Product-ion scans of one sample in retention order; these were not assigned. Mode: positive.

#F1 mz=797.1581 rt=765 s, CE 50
top, > 70 %:
770.7745

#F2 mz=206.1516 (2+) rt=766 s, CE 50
top, > 70 %:
206.1512
high, 30–70 %:
58.0652	84.0808
mid, 10–30 %:
54.0515	70.0653	101.9787	127.6974	153.2613	228.4164	291.2715	326.6669

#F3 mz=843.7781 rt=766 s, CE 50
top, > 70 %:
1032.8702	5882.3901

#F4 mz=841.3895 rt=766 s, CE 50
top, > 70 %:
454.5633	512.3904

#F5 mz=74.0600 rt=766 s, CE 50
top, > 70 %:
46.0651
low, ≤ 10 %:
74.0601

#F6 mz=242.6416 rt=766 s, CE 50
top, > 70 %:
58.0220	70.0648	84.0806	109.9261	116.9078	138.8349	156.0962	182.8376

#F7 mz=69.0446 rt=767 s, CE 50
top, > 70 %:
69.0447
mid, 10–30 %:
57.1906

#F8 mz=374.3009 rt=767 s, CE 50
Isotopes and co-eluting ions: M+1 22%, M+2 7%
top, > 70 %:
58.2876	58.5337	63.6577	69.8051	72.5061

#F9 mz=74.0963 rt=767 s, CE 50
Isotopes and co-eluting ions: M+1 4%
top, > 70 %:
74.0964
mid, 10–30 %:
46.0651

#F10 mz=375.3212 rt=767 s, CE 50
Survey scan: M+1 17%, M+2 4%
top, > 70 %:
59.1509	64.0151	162.6191	169.8581	197.6144	206.5069	220.3863

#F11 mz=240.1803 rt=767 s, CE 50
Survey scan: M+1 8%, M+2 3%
top, > 70 %:
51.1295	52.5358	69.8584	89.0762	142.6522	146.3072	150.0509

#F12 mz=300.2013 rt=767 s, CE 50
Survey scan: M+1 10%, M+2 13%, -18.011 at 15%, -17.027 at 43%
top, > 70 %:
146.0484	146.0633	213.8004	238.8113

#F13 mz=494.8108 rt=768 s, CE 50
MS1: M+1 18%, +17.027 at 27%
top, > 70 %:
74.9086	257.7988	286.0287	309.0850

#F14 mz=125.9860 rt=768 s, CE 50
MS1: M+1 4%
top, > 70 %:
108.0446
high, 30–70 %:
84.9598
mid, 10–30 %:
43.7852	44.4902	56.8106	68.3736

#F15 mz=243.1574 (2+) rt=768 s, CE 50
top, > 70 %:
84.0445
high, 30–70 %:
70.0652	84.0811	102.0556
mid, 10–30 %:
53.2724	57.3359	80.7669	81.8539	101.7120	102.6469	228.1713

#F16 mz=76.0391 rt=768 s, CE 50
top, > 70 %:
53.4988	55.0294	63.4817	64.9493	76.0393

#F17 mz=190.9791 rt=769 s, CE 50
top, > 70 %:
78.6600	105.9625	117.0640

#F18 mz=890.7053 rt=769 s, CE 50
top, > 70 %:
654.3611	858.5385

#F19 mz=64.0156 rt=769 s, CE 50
top, > 70 %:
47.0474	50.2597	61.1111

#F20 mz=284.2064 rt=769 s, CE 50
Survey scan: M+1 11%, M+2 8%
top, > 70 %:
80.4357	89.0594	217.7178
high, 30–70 %:
54.5646	129.7269	136.7091	264.9861

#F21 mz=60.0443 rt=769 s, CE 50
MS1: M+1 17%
top, > 70 %:
60.0443
high, 30–70 %:
43.0178
low, ≤ 10 %:
42.0338

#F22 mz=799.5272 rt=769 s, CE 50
top, > 70 %:
437.5810	701.8052

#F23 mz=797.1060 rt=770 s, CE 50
top, > 70 %:
474.6058	778.4242

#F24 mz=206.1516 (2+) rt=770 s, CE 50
top, > 70 %:
206.1508
high, 30–70 %:
58.0650
mid, 10–30 %:
70.0653	84.0812	84.8782	136.4447	186.3017	222.0866

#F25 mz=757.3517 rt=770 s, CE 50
top, > 70 %:
84.0807	86.0965	110.0714
mid, 10–30 %:
258.8611	488.3624

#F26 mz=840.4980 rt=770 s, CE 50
top, > 70 %:
110.0714
high, 30–70 %:
129.1020
mid, 10–30 %:
120.0814	246.8288

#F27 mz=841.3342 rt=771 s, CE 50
top, > 70 %:
406.0001	502.1352	536.8278	553.3045	748.7612	767.4440	809.1937
high, 30–70 %:
558.2921

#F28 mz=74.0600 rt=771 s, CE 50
top, > 70 %:
46.0651
low, ≤ 10 %:
74.0602

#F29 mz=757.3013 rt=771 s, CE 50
top, > 70 %:
634.6121	650.4350	717.8223

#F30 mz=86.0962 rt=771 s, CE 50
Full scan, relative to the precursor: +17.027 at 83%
top, > 70 %:
86.0962
mid, 10–30 %:
84.7392

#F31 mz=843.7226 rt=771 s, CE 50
top, > 70 %:
964.4899	1021.1054	2185.1497	2651.4656	2819.4783

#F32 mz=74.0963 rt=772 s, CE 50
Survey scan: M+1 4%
top, > 70 %:
74.0964
mid, 10–30 %:
46.0651

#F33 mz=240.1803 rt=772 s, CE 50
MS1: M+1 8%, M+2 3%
top, > 70 %:
55.0360	75.8930	80.9657	231.2859

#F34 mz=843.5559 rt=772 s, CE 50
top, > 70 %:
506.7325

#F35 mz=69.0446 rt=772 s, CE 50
top, > 70 %:
69.0447
mid, 10–30 %:
48.6122

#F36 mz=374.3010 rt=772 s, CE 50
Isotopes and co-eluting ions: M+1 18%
top, > 70 %:
55.9335	87.1052	139.0359	156.1834	310.0980

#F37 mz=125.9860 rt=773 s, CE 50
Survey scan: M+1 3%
top, > 70 %:
108.0446
mid, 10–30 %:
76.9831	80.0281

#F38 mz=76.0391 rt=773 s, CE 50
top, > 70 %:
44.4660	46.1878	62.1068

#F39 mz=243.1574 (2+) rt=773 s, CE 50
top, > 70 %:
84.0441	91.1905	121.0735	351.2797

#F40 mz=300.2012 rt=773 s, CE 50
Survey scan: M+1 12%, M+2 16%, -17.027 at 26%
top, > 70 %:
55.0201	108.2747	121.0647	147.4536	178.6031	264.6911

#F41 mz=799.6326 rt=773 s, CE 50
top, > 70 %:
558.7058

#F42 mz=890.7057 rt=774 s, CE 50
top, > 70 %:
767.4373
high, 30–70 %:
553.3099	654.3537	819.4741

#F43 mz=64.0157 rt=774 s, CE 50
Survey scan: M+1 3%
top, > 70 %:
41.4919	41.5407	47.2146	47.7321	53.0303	59.0639

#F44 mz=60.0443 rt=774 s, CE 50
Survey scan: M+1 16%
top, > 70 %:
60.0444
high, 30–70 %:
43.0178
low, ≤ 10 %:
42.0338

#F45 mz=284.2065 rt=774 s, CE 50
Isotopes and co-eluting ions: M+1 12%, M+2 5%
top, > 70 %:
57.9452	82.3495	95.8350	109.4813	119.0441	126.6750	142.2496

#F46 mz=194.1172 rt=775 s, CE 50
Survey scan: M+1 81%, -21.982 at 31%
top, > 70 %:
135.0441
high, 30–70 %:
58.0650	194.1179
mid, 10–30 %:
107.0495
low, ≤ 10 %:
135.9542

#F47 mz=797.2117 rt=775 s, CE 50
top, > 70 %:
5844.9653
high, 30–70 %:
855.8480

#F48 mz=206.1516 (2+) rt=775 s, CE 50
top, > 70 %:
206.1518
high, 30–70 %:
58.0652	84.0803
mid, 10–30 %:
77.9750	85.8848	99.7821	116.0897	126.1370	134.3335	170.1858	197.3655	222.5115	297.0557

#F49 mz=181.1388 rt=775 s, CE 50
top, > 70 %:
74.0785
high, 30–70 %:
61.0591
mid, 10–30 %:
121.0876	181.1393

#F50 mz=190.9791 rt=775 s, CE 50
top, > 70 %:
117.2533	176.3750

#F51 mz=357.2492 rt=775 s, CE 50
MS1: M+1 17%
top, > 70 %:
50.9964	59.0864	70.0652	93.0497	243.8411

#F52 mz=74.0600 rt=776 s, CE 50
top, > 70 %:
46.0651
low, ≤ 10 %:
74.0604

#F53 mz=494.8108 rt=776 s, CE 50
top, > 70 %:
61.6175	72.8350	165.2212	219.6878

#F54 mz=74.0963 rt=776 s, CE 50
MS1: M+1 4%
top, > 70 %:
74.0964
mid, 10–30 %:
46.0651

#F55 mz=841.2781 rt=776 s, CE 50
top, > 70 %:
645.8865

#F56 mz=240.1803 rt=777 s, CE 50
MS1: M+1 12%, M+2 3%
top, > 70 %:
58.4998	87.0291	101.1427	130.6389	186.3279	206.1826	228.4175

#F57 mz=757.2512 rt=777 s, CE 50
top, > 70 %:
1818.7424	4211.1860

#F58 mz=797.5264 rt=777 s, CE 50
top, > 70 %:
1263.2917	2137.1255

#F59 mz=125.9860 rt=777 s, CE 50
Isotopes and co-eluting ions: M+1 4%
top, > 70 %:
108.0443
mid, 10–30 %:
53.0384	72.8921

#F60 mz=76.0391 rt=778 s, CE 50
top, > 70 %:
76.0395
high, 30–70 %:
57.3249	58.0649	64.6489

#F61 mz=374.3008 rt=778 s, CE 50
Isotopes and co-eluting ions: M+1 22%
top, > 70 %:
57.2902	58.9189	75.5100	138.5717	202.6006	319.7371
high, 30–70 %:
83.9502

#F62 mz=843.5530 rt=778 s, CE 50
top, > 70 %:
110.0716
high, 30–70 %:
117.0657	129.1026
mid, 10–30 %:
137.0496

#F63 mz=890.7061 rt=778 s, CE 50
top, > 70 %:
472.3169	654.3557

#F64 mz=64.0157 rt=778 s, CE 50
top, > 70 %:
40.7158	46.6456	47.0086	47.9620	48.5440	48.5734	49.7029	51.8020	53.8698	54.2151	55.7974	56.4226	60.2577	60.9255

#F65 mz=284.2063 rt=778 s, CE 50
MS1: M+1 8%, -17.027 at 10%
top, > 70 %:
52.9783	64.0328	82.8146	93.1751	93.3132	94.3077
high, 30–70 %:
67.7782

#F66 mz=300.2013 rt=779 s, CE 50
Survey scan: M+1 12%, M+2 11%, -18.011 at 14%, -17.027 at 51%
top, > 70 %:
106.1098	116.6768

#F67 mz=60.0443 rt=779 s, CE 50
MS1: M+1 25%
top, > 70 %:
60.0443
high, 30–70 %:
43.0178
low, ≤ 10 %:
42.0337	51.9110

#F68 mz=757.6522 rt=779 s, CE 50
top, > 70 %:
84.0806	110.0713
high, 30–70 %:
120.0816	492.7858

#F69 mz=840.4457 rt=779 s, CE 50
top, > 70 %:
110.0713
high, 30–70 %:
92.0245	120.0804	367.7603	444.7663

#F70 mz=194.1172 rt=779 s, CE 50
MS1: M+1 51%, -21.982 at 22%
top, > 70 %:
135.0439	194.1171
high, 30–70 %:
107.0490
mid, 10–30 %:
58.0650
low, ≤ 10 %:
142.1484

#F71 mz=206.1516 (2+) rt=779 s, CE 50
top, > 70 %:
206.1524
high, 30–70 %:
84.0812	260.4407
mid, 10–30 %:
58.0651	60.6454	70.0650	94.8099	170.5711	301.6880

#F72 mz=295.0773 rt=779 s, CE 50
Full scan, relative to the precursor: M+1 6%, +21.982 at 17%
top, > 70 %:
54.2019	70.1426	79.7219

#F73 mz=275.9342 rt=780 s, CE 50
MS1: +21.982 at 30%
top, > 70 %:
51.5694	53.2096	89.2803	109.7403	154.9417

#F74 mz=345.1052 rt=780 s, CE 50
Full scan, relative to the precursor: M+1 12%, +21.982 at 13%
top, > 70 %:
58.0460	59.3422	62.8820	107.5595	173.0922	189.8801
high, 30–70 %:
66.8122	68.6758	140.7672

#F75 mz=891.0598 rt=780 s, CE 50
top, > 70 %:
466.2418	488.2056	540.0876	543.2304	571.8430	585.1904	595.5466	610.8635	633.7540
high, 30–70 %:
431.5254	440.3104	504.1661

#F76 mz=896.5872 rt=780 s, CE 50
top, > 70 %:
110.0713
high, 30–70 %:
120.0815	129.1022
mid, 10–30 %:
489.4467

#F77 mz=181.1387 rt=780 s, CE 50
top, > 70 %:
74.0785
high, 30–70 %:
61.0590	181.1393
mid, 10–30 %:
121.0874	135.1146
low, ≤ 10 %:
76.0942	164.1124

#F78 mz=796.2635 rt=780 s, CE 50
top, > 70 %:
110.0715	161.9286	173.8130	374.3599	522.8872

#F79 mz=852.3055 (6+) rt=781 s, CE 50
top, > 70 %:
350.9857	818.1556	2517.1611

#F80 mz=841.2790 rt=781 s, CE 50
top, > 70 %:
558.9761

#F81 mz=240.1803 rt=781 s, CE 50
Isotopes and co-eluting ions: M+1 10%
top, > 70 %:
57.0008	71.1479	75.6632	95.1958	107.8335	119.8056	125.8949	183.5305

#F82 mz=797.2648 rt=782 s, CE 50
top, > 70 %:
515.4830	673.3992

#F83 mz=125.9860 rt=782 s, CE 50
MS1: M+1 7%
top, > 70 %:
108.0445
mid, 10–30 %:
48.4690	75.6601	84.9596

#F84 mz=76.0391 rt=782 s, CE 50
top, > 70 %:
66.4855	76.0398

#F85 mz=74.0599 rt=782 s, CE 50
top, > 70 %:
46.0651
low, ≤ 10 %:
74.0602

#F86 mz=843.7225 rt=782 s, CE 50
top, > 70 %:
110.0714
mid, 10–30 %:
103.1330	286.0754	540.3223	594.2421

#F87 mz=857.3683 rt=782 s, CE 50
top, > 70 %:
404.2934	417.2505	436.3745	460.7733	567.2888	689.2593	697.3048	811.6646
high, 30–70 %:
421.3625	428.2035	438.3326	616.1213	787.2648	839.3460

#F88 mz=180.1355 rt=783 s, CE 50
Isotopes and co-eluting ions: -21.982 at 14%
top, > 70 %:
73.0753	74.0788
high, 30–70 %:
61.0590	180.1367
mid, 10–30 %:
60.0567	140.9574

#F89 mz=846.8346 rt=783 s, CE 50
top, > 70 %:
110.0712
high, 30–70 %:
120.0811	240.2141
mid, 10–30 %:
148.0004

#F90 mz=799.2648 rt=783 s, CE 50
top, > 70 %:
84.0806	110.0713
high, 30–70 %:
86.0963	129.1027	447.8154	450.9315	559.8299
mid, 10–30 %:
102.9346

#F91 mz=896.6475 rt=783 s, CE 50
top, > 70 %:
110.0710
high, 30–70 %:
129.1024
mid, 10–30 %:
120.0811	141.1031

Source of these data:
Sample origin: Homo sapiens (uninfected)
Mass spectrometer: Thermo Orbitrap Exploris 240
Dose: 41 µM
Time: 12 h
Material: red blood cells
Health: uninfected
Sample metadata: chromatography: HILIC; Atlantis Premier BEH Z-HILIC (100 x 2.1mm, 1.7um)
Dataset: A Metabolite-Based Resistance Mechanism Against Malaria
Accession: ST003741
